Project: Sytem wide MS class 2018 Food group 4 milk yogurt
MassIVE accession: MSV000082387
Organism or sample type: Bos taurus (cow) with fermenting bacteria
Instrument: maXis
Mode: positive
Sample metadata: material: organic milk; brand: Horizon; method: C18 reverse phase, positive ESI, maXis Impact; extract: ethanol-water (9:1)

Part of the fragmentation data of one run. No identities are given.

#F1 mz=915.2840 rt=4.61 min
**++++ (> 60 %)** 300.191
**+++ (25–60 %)** 157.133; 183.148; 185.129; 211.142
**++ (5–25 %)** 84.081; 86.097; 129.101; 185.090; 186.134; 203.138; 229.117; 284.124; 284.162; 298.209; 301.196; 314.155; 340.163; 413.237; 859.426; 859.934
**+ (≤ 5 %)** 212.144; 302.178; 401.238; 447.184; 676.350; 823.922; 861.437

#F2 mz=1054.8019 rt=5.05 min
**++++ (> 60 %)** 441.306; 647.341
**+++ (25–60 %)** 136.075; 199.181; 227.176; 292.129; 390.242; 421.171; 518.299; 648.339
**++ (5–25 %)** 183.147; 211.144; 231.168; 258.106; 324.227; 405.216; 407.264; 428.216; 442.308; 534.256; 730.952; 843.458; 939.041; 939.537; 956.544; 957.552; 995.572; 996.080

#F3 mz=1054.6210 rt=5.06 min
**++++ (> 60 %)** 647.340; 1054.620
**+++ (25–60 %)** 136.075; 199.179; 227.175; 292.128; 421.171; 441.307; 518.298; 648.345
**++ (5–25 %)** 181.096; 183.150; 211.143; 258.107; 324.228; 390.239; 405.213; 407.265; 519.299; 534.255; 619.345; 730.955; 843.464; 939.037; 939.539; 940.041; 956.541; 996.076

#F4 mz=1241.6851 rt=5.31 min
**++++ (> 60 %)** 441.308; 649.324; 649.825; 730.953; 734.375; 734.880; 807.906; 808.410; 864.451; 864.952; 921.492; 1131.073; 1131.573; 1151.691
**+++ (25–60 %)** 143.117; 211.143; 233.127; 261.124; 421.173; 613.804; 615.872; 731.455; 865.454; 920.996; 1094.679; 1132.074; 1152.694; 1241.681

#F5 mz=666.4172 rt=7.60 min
**++++ (> 60 %)** 666.419
**+ (≤ 5 %)** 89.061; 124.082; 184.071; 221.137; 663.407

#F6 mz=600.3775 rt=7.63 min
**++++ (> 60 %)** 600.377
**+ (≤ 5 %)** 89.060; 124.081; 133.088; 597.370

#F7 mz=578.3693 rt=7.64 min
**++++ (> 60 %)** 578.365
**+ (≤ 5 %)** 575.359; 575.865

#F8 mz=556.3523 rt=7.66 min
**++++ (> 60 %)** 556.351
**+ (≤ 5 %)** 133.086; 553.344; 553.832

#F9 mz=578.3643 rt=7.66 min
**++++ (> 60 %)** 578.364; 578.863

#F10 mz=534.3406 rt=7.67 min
**++++ (> 60 %)** 534.337; 534.840

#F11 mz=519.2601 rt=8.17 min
**++++ (> 60 %)** 519.260
**++ (5–25 %)** 251.045; 307.108; 363.171; 364.173

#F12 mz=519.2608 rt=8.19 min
**++++ (> 60 %)** 519.259
**++ (5–25 %)** 307.108; 363.172
**+ (≤ 5 %)** 251.044

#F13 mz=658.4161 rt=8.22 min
**++++ (> 60 %)** 658.422
**+ (≤ 5 %)** 133.086

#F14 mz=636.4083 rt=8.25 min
**++++ (> 60 %)** 636.408; 636.907

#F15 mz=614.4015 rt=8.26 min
**++++ (> 60 %)** 614.392; 614.895

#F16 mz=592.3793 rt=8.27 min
**++++ (> 60 %)** 592.380
**++ (5–25 %)** 184.073

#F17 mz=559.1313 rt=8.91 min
**++++ (> 60 %)** 559.132
**+ (≤ 5 %)** 559.422

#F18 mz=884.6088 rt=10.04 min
**++++ (> 60 %)** 884.609

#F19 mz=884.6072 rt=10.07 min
**++++ (> 60 %)** 884.609
**+ (≤ 5 %)** 884.501

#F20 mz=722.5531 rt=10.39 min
**++++ (> 60 %)** 722.553
**+ (≤ 5 %)** 721.512

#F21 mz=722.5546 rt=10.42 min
**++++ (> 60 %)** 722.556
**+ (≤ 5 %)** 493.355

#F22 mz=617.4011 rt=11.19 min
**++++ (> 60 %)** 549.414
**+++ (25–60 %)** 540.003; 550.414
**++ (5–25 %)** 271.189; 321.203; 393.971; 433.320; 455.989; 475.992; 477.989; 551.420; 558.018; 615.566

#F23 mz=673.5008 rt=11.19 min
**++++ (> 60 %)** 673.503
**+++ (25–60 %)** 549.414
**++ (5–25 %)** 319.222; 445.293; 550.424; 585.452; 671.533
**+ (≤ 5 %)** 295.898; 671.483

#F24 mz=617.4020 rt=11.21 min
**++++ (> 60 %)** 549.414
**+++ (25–60 %)** 550.417
**++ (5–25 %)** 355.284; 439.381; 477.988; 540.008; 558.014; 615.582
**+ (≤ 5 %)** 327.248; 440.385; 455.983; 551.429

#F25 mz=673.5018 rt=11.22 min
**++++ (> 60 %)** 549.413; 673.504
**++ (5–25 %)** 265.181; 319.224; 391.251; 439.379; 445.295; 550.413

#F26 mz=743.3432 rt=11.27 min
**++++ (> 60 %)** 575.430
**+++ (25–60 %)** 576.434
**++ (5–25 %)** 173.986; 216.001; 271.194; 409.334; 431.309; 465.391; 487.377; 577.438
**+ (≤ 5 %)** 216.920

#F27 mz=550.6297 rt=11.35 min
**++++ (> 60 %)** 550.628
**+ (≤ 5 %)** 298.343

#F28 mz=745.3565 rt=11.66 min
**++++ (> 60 %)** 577.445
**+++ (25–60 %)** 578.447
**++ (5–25 %)** 439.384; 579.450; 677.543; 743.616
**+ (≤ 5 %)** 349.232

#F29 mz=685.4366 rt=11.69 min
**++++ (> 60 %)** 685.436

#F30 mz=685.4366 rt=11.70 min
**++++ (> 60 %)** 685.437
**+ (≤ 5 %)** 603.451

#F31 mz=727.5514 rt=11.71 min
**++++ (> 60 %)** 685.437
**+++ (25–60 %)** 686.440
**++ (5–25 %)** 687.444; 727.548

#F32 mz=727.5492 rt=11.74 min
**++++ (> 60 %)** 685.436
**+++ (25–60 %)** 686.440
**++ (5–25 %)** 687.444; 727.548
**+ (≤ 5 %)** 577.443

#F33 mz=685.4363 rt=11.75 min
**++++ (> 60 %)** 685.436
**+ (≤ 5 %)** 685.336

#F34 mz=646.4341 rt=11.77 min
**++++ (> 60 %)** 577.442
**+++ (25–60 %)** 578.449
**++ (5–25 %)** 355.282; 467.411; 489.398; 579.445

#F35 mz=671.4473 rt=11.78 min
**++++ (> 60 %)** 603.459
**+++ (25–60 %)** 604.463
**++ (5–25 %)** 90.977; 299.219; 409.329; 493.418; 515.413; 605.467
**+ (≤ 5 %)** 321.204; 431.314; 494.428

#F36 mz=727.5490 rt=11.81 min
**++++ (> 60 %)** 685.436; 727.549
**+++ (25–60 %)** 686.443
**++ (5–25 %)** 291.191; 319.221; 321.237; 409.330; 445.292; 577.446; 589.489; 603.460; 604.465; 639.479; 687.440
**+ (≤ 5 %)** 447.311

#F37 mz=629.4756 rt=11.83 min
**++++ (> 60 %)** 629.475
**++ (5–25 %)** 183.175; 195.969; 327.258; 368.955; 407.317; 519.440; 520.449; 563.459

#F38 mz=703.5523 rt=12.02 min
**++++ (> 60 %)** 703.547
**++ (5–25 %)** 293.204; 321.241; 383.324; 447.308; 475.337; 587.473; 701.526

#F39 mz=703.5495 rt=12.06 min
**++++ (> 60 %)** 703.550
**++ (5–25 %)** 293.211; 321.240; 587.464; 701.538
**+ (≤ 5 %)** 317.875; 383.318; 447.302; 615.499

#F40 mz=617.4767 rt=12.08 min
**++++ (> 60 %)** 615.583
**+++ (25–60 %)** 540.007; 617.481
**++ (5–25 %)** 195.970; 475.997; 559.516; 615.498

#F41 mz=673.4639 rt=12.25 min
**++++ (> 60 %)** 605.478
**+++ (25–60 %)** 606.479
**++ (5–25 %)** 411.346; 439.380; 607.481

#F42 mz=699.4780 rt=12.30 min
**++++ (> 60 %)** 631.492
**+++ (25–60 %)** 632.494
**++ (5–25 %)** 349.239; 493.423; 633.500
**+ (≤ 5 %)** 293.206; 459.347

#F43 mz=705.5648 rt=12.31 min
**++++ (> 60 %)** 703.550; 705.566
**++ (5–25 %)** 293.207; 323.258; 411.339; 449.328; 617.518

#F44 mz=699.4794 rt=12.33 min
**++++ (> 60 %)** 631.491
**+++ (25–60 %)** 632.495
**++ (5–25 %)** 349.235; 515.409; 633.496
**+ (≤ 5 %)** 327.252

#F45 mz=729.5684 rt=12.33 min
**++++ (> 60 %)** 729.567
**++ (5–25 %)** 319.224; 321.243; 411.356; 445.291; 605.477; 606.479; 641.510; 685.433; 686.443
**+ (≤ 5 %)** 447.311; 642.521; 643.536; 658.515

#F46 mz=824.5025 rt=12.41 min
**++++ (> 60 %)** 173.988; 215.999
**++ (5–25 %)** 174.990; 216.923; 605.477; 606.470; 631.487; 632.493; 657.518; 658.515

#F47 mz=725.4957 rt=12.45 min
**++++ (> 60 %)** 657.508
**+++ (25–60 %)** 658.510
**++ (5–25 %)** 547.472; 591.494; 659.514; 685.434; 686.437
**+ (≤ 5 %)** 570.458

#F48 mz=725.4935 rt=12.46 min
**++++ (> 60 %)** 657.508
**+++ (25–60 %)** 658.512
**++ (5–25 %)** 591.497; 659.512; 685.440
**+ (≤ 5 %)** 408.321; 547.464; 592.494; 686.447

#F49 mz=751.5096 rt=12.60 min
**++++ (> 60 %)** 683.522
**+++ (25–60 %)** 684.526
**++ (5–25 %)** 383.315; 405.299; 595.465; 617.515; 619.500; 685.534

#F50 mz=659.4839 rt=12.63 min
**++++ (> 60 %)** 591.495
**+++ (25–60 %)** 592.501
**++ (5–25 %)** 593.501; 657.510
**+ (≤ 5 %)** 313.272

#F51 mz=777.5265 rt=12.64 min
**++++ (> 60 %)** 709.542
**+++ (25–60 %)** 710.544
**++ (5–25 %)** 644.548; 711.544
